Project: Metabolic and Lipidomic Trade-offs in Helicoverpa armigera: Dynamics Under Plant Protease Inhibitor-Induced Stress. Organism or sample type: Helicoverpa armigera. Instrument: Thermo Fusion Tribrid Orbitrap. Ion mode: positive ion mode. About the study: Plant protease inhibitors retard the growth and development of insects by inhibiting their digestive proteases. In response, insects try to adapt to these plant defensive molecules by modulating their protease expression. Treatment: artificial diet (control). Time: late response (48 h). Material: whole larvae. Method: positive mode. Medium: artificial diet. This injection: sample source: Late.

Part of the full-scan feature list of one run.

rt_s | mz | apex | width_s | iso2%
813 | 853.690 | 2.4e5 | 19 | -
813 | 822.718 | 2.3e5 | 19 | -
813 | 652.624 | 1.5e5 | 11 | -
813 | 769.610 | 1.3e5 | 9 | -
813 | 740.677 | 1.1e5 | 15 | -
813 | 767.616 | 1.0e5 | 15 | -
813 | 872.770 | 8.2e4 | 11 | -
813 | 797.650 | 7.5e4 | 7 | -
813 | 651.648 | 7.2e4 | 9 | -
813 | 598.577 | 6.7e4 | 15 | -
813 | 624.847 | 5.8e4 | 28 | -
815 | 911.811 | 5.7e5 | 17 | -
815 | 710.630 | 4.4e5 | 15 | -
815 | 855.744 | 2.9e5 | 11 | -
815 | 810.718 | 2.6e5 | 17 | -
815 | 430.914 | 1.7e5 | 69 | -
815 | 804.687 | 1.5e5 | 9 | -
815 | 511.327 | 1.4e5 | 43 | -
815 | 858.754 | 1.4e5 | 13 | -
815 | 420.885 | 1.0e5 | 34 | -
815 | 743.633 | 1.0e5 | 7 | -
815 | 845.704 | 6.1e4 | 9 | -
815 | 1002.870 | 5.3e4 | 15 | -
817 | 879.705 | 6.9e5 | 15 | -
817 | 942.779 | 2.3e5 | 11 | -
817 | 905.722 | 1.9e5 | 13 | -
817 | 577.367 | 1.4e5 | 23 | -
817 | 555.353 | 1.4e5 | 83 | -
817 | 965.778 | 1.0e5 | 19 | -
819 | 848.734 | 8.4e5 | 24 | -
819 | 900.765 | 6.5e5 | 15 | -
819 | 736.645 | 2.8e5 | 11 | -
819 | 960.824 | 1.7e5 | 36 | -
819 | 967.793 | 1.0e5 | 32 | -
819 | 809.652 | 9.4e4 | 11 | -
819 | 741.601 | 8.9e4 | 11 | -
819 | 715.585 | 6.0e4 | 11 | -
819 | 653.627 | 5.8e4 | 13 | -
821 | 883.679 | 3.0e5 | 13 | -
821 | 726.640 | 2.0e5 | 15 | -
821 | 700.624 | 1.7e5 | 11 | -
821 | 854.693 | 1.2e5 | 17 | -
821 | 498.901 | 1.1e5 | 38 | -
821 | 698.629 | 6.3e4 | 7 | -
821 | 692.835 | 6.1e4 | 15 | -
821 | 702.863 | 5.4e4 | 19 | -
822 | 841.690 | 8.5e5 | 24 | -
822 | 906.260 | 5.3e5 | 11 | 68
822 | 838.630 | 4.2e5 | 23 | -
822 | 832.703 | 2.1e5 | 21 | -
822 | 846.293 | 1.8e5 | 9 | 56
822 | 708.650 | 1.2e5 | 9 | -
822 | 614.484 | 9.4e4 | 30 | -
822 | 566.889 | 8.7e4 | 45 | -
822 | 488.872 | 8.3e4 | 41 | -
822 | 556.860 | 7.4e4 | 17 | -
822 | 512.416 | 7.0e4 | 39 | -
822 | 807.828 | 6.8e4 | 9 | -
822 | 704.692 | 5.6e4 | 9 | -
824 | 872.742 | 6.2e5 | 15 | -
824 | 652.660 | 5.1e5 | 13 | 11
824 | 845.723 | 3.2e5 | 11 | -
824 | 792.639 | 2.3e5 | 22 | -
824 | 724.645 | 1.6e5 | 15 | -
824 | 748.622 | 1.2e5 | 13 | -
824 | 906.617 | 1.0e5 | 19 | -
824 | 696.687 | 8.8e4 | 13 | -
824 | 452.394 | 6.7e4 | 13 | -
824 | 556.442 | 5.7e4 | 23 | -
826 | 884.735 | 9.8e5 | 15 | -
826 | 858.719 | 6.4e5 | 11 | -
826 | 909.695 | 6.3e5 | 21 | -
826 | 914.727 | 5.3e5 | 11 | -
826 | 935.710 | 5.2e5 | 17 | -
826 | 961.708 | 2.1e5 | 10 | -
826 | 1026.845 | 1.6e5 | 15 | -
826 | 222.190 | 1.5e5 | 13 | -
826 | 824.734 | 1.5e5 | 22 | -
826 | 956.804 | 1.1e5 | 19 | -
826 | 675.590 | 1.1e5 | 10 | -
826 | 987.724 | 9.9e4 | 21 | -
826 | 228.944 | 9.6e4 | 10 | -
826 | 222.441 | 9.2e4 | 11 | -
828 | 928.796 | 2.1e5 | 32 | -
828 | 228.694 | 1.4e5 | 13 | -
828 | 1052.860 | 1.3e5 | 19 | -
828 | 222.193 | 1.0e5 | 13 | -
828 | 770.667 | 9.2e4 | 8 | -
828 | 575.504 | 8.2e4 | 19 | -
828 | 228.697 | 7.6e4 | 15 | -
828 | 281.247 | 6.3e4 | 34 | -
828 | 716.522 | 5.9e4 | 28 | -
828 | 424.363 | 5.3e4 | 13 | -
828 | 222.444 | 5.2e4 | 10 | -
830 | 812.610 | 5.8e5 | 11 | -
830 | 696.650 | 4.4e5 | 11 | -
830 | 812.619 | 3.7e5 | 9 | -
830 | 750.661 | 2.6e5 | 15 | -
830 | 1031.904 | 1.0e5 | 11 | -
830 | 860.771 | 1.0e5 | 19 | -
830 | 455.316 | 9.7e4 | 7 | -
830 | 509.362 | 8.8e4 | 11 | -
830 | 764.607 | 8.3e4 | 7 | -
830 | 791.665 | 6.7e4 | 11 | -
830 | 615.499 | 6.3e4 | 8 | -
830 | 995.826 | 5.5e4 | 11 | -
830 | 628.499 | 5.3e4 | 11 | -
832 | 766.670 | 4.6e5 | 7 | -
832 | 840.687 | 3.9e5 | 11 | -
832 | 197.081 | 3.9e5 | 9 | -
832 | 833.584 | 3.4e5 | 9 | -
832 | 814.634 | 3.1e5 | 27 | -
832 | 713.551 | 2.0e5 | 9 | -
832 | 740.655 | 1.9e5 | 7 | -
832 | 203.162 | 1.8e5 | 9 | -
832 | 885.598 | 1.5e5 | 11 | -
832 | 603.441 | 1.5e5 | 11 | -
832 | 777.678 | 1.4e5 | 13 | -
832 | 535.378 | 1.3e5 | 11 | -
832 | 1004.884 | 1.3e5 | 15 | -
832 | 730.671 | 1.2e5 | 7 | -
832 | 203.165 | 1.1e5 | 9 | -
832 | 577.425 | 1.1e5 | 7 | -
832 | 659.503 | 1.1e5 | 9 | -
832 | 940.797 | 1.1e5 | 19 | -
832 | 399.253 | 9.5e4 | 11 | -
832 | 203.413 | 9.5e4 | 11 | -
832 | 327.304 | 8.7e4 | 11 | -
832 | 523.378 | 8.0e4 | 7 | -
832 | 601.519 | 7.7e4 | 13 | -
832 | 331.190 | 7.4e4 | 7 | -
832 | 948.822 | 7.2e4 | 22 | -
832 | 203.416 | 6.9e4 | 13 | -
832 | 311.221 | 5.9e4 | 11 | -
832 | 827.673 | 5.4e4 | 9 | -
834 | 881.721 | 7.6e5 | 24 | -
834 | 855.705 | 2.4e5 | 13 | -
834 | 929.795 | 2.0e5 | 33 | -
834 | 802.691 | 1.7e5 | 16 | -
834 | 645.488 | 1.6e5 | 9 | -
834 | 467.315 | 1.4e5 | 11 | -
834 | 638.608 | 1.4e5 | 13 | -
834 | 868.681 | 1.2e5 | 20 | -
834 | 717.601 | 1.1e5 | 7 | -
834 | 857.758 | 1.1e5 | 24 | -
834 | 847.723 | 9.7e4 | 15 | -
834 | 834.756 | 7.6e4 | 11 | -
836 | 722.666 | 2.9e5 | 15 | -
836 | 843.704 | 2.8e5 | 11 | -
836 | 908.739 | 2.6e5 | 13 | -
836 | 840.708 | 1.9e5 | 22 | -
836 | 815.696 | 1.7e5 | 16 | -
836 | 956.829 | 1.1e5 | 20 | -
836 | 284.331 | 1.1e5 | 117 | -
836 | 866.724 | 9.1e4 | 15 | -
837 | 738.661 | 8.3e5 | 14 | -
837 | 789.685 | 7.9e5 | 25 | -
837 | 834.719 | 7.1e5 | 14 | -
837 | 938.833 | 2.5e5 | 33 | -
837 | 769.632 | 2.4e5 | 9 | -
837 | 962.839 | 2.4e5 | 28 | -
837 | 907.736 | 2.2e5 | 28 | -
837 | 886.700 | 1.4e5 | 24 | -
837 | 743.615 | 1.1e5 | 7 | -
837 | 831.694 | 9.6e4 | 20 | -
839 | 828.707 | 2.5e5 | 13 | -
839 | 777.604 | 2.3e5 | 9 | -
839 | 711.629 | 1.5e5 | 9 | -
839 | 864.645 | 1.2e5 | 22 | -
839 | 971.844 | 7.9e4 | 23 | -
841 | 821.662 | 4.0e5 | 16 | -
841 | 980.278 | 3.6e5 | 11 | 76
841 | 896.820 | 2.9e5 | 13 | -
841 | 1028.861 | 1.9e5 | 18 | -
841 | 845.674 | 9.2e4 | 14 | -
841 | 322.295 | 6.8e4 | 14 | -
843 | 911.710 | 1.0e6 | 24 | -
843 | 891.732 | 5.7e5 | 13 | -
843 | 873.755 | 5.4e5 | 13 | -
843 | 953.696 | 1.9e5 | 13 | -
843 | 885.695 | 1.9e5 | 29 | -
843 | 305.268 | 1.7e5 | 22 | -
843 | 222.697 | 1.7e5 | 16 | -
843 | 591.498 | 1.6e5 | 18 | -
843 | 881.793 | 1.4e5 | 20 | -
843 | 822.634 | 1.3e5 | 24 | -
843 | 222.948 | 1.2e5 | 20 | -
843 | 980.712 | 1.2e5 | 14 | -
843 | 845.702 | 1.1e5 | 11 | -
843 | 229.201 | 1.1e5 | 20 | -
843 | 979.711 | 8.9e4 | 11 | -
843 | 600.468 | 8.8e4 | 30 | -
843 | 229.451 | 8.0e4 | 14 | -
843 | 216.190 | 7.9e4 | 13 | -
845 | 942.814 | 7.5e5 | 16 | -
845 | 890.716 | 5.4e5 | 11 | -
845 | 963.722 | 5.1e5 | 9 | -
845 | 937.727 | 4.9e5 | 22 | -
845 | 222.694 | 3.9e5 | 13 | -
845 | 617.514 | 2.6e5 | 11 | -
